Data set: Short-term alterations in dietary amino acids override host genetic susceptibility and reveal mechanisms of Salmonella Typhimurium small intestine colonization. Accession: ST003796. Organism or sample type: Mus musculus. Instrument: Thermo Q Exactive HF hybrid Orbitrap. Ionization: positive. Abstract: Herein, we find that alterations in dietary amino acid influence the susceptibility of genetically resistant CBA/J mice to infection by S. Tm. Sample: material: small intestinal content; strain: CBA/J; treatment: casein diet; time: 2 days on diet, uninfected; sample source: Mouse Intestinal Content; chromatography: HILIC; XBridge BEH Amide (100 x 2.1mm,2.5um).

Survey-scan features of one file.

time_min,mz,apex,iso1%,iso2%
11.09,125.9863,9.9e5,-,-
11.10,452.2238,5.9e5,21,4
11.10,118.0862,9.1e5,-,-
11.11,738.2785,6.3e5,65,-
11.11,746.2612,3.7e5,32,-
11.11,723.2985,3.6e5,-,-
11.11,303.2139,3.2e5,-,-
11.12,116.0706,3.6e5,-,-
11.13,568.2713,3.4e5,-,-
11.13,134.0812,3.1e5,-,-
11.14,74.0964,3.0e6,-,-
11.15,74.0964,3.0e6,-,-
11.16,275.2078,8.8e5,14,-
11.17,118.0862,8.7e5,-,-
11.17,125.9863,2.2e6,-,-
11.18,628.2673,2.4e6,25,6
11.18,413.2132,1.6e6,-,-
11.18,84.9602,1.2e6,-,-
11.18,146.1652,1.1e6,-,-
11.18,143.9969,4.3e5,-,-
11.18,125.9863,3.3e6,-,-
11.20,146.1653,1.1e6,-,-
11.21,74.0964,2.9e6,-,-
11.21,185.0235,3.8e5,-,-
11.21,116.0706,3.0e5,-,-
11.21,143.9969,1.3e6,-,-
11.22,214.9176,9.3e5,-,-
11.22,596.1709,5.5e5,-,-
11.23,146.1652,1.1e6,-,-
11.23,827.3456,1.1e6,72,-
11.23,116.0705,3.2e5,-,-
11.24,385.9018,3.3e5,9,-
11.24,344.8753,3.2e5,7,-
11.24,185.0235,5.9e5,6,-
11.25,74.0964,3.1e6,-,-
11.25,143.9969,1.7e6,3,1
11.25,214.9176,1.2e6,3,2
11.25,255.9441,1.1e6,6,-
11.25,129.9812,5.0e5,-,-
11.25,90.5262,3.8e5,-,-
